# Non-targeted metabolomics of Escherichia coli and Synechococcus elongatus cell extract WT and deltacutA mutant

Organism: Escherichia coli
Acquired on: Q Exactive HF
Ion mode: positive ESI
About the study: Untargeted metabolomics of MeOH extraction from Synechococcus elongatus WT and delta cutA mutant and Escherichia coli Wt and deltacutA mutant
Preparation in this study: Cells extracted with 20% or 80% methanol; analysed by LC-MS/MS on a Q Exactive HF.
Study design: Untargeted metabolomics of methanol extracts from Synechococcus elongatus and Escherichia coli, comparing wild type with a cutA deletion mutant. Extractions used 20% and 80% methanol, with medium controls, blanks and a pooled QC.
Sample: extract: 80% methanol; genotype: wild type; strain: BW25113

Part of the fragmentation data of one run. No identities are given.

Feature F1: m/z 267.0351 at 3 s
61.0110=3
73.0473=100
75.0266=3
91.0577=87
114.0732=5
192.9830=2
209.0112=2
210.9903=2
211.0267=7
225.0419=6
227.0217=13
229.0012=36
240.9468=3
247.0121=5
248.9890=4
250.9693=2
251.0037=7
252.9828=26
265.0194=20
267.0347=23

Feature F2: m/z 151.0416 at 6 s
69.0455=37
81.0701=72
91.0584=36
93.0697=37
95.0341=40
95.0863=56
100.9359=96
109.0653=48
151.0417=100

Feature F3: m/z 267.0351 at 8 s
73.0473=100
75.0268=2
91.0577=90
114.0735=4
210.9908=2
211.0267=6
225.0418=6
227.0218=12
229.0012=35
240.9466=3
247.0118=6
248.9890=4
250.9697=2
251.0037=8
251.9772=2
252.9829=27
265.0193=21
267.0349=22

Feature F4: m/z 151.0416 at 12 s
69.0580=26
93.0375=30
95.0858=35
100.9359=100
109.0653=43
151.0419=97

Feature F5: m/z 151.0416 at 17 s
73.0473=46
75.9365=28
81.0705=54
93.0544=39
100.9357=100
111.0440=28
151.0412=96

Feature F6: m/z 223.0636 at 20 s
56.9654=25
68.9258=3
73.0472=16
91.0578=18
93.0542=5
98.9754=5
100.9910=6
112.9914=7
131.0015=49
149.0120=100
166.9848=5
167.0222=33
172.0286=4
190.9843=4
207.0314=16
209.0118=27
218.0007=7
218.0260=11
223.0655=25

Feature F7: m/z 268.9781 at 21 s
73.0469=4
91.0575=2
149.0112=2
221.0564=4
256.9582=2
268.9767=100

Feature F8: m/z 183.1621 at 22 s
57.0705=8
74.0969=100
90.9037=5
108.9138=6
116.9661=4
120.9136=6
126.9243=3
134.9297=3
138.9244=4
146.9737=4
152.9399=8
155.9748=3
164.9843=15
170.9769=3

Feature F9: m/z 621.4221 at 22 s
61.0349=4
74.0969=100
147.1855=7
183.1623=49
183.9383=4
185.1596=12
218.8401=4
222.9135=7
246.0225=4
579.8857=4

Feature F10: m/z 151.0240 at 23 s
67.0549=34
81.0701=57
95.0859=57
109.0651=45
109.1015=38
123.0803=43
133.0346=81
151.0243=100

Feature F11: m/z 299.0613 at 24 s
82.1085=4
268.9972=4
283.0282=22
285.0271=7
299.0611=100

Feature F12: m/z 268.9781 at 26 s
52.8982=2
73.0472=3
149.0120=2
220.2571=4
268.9774=100
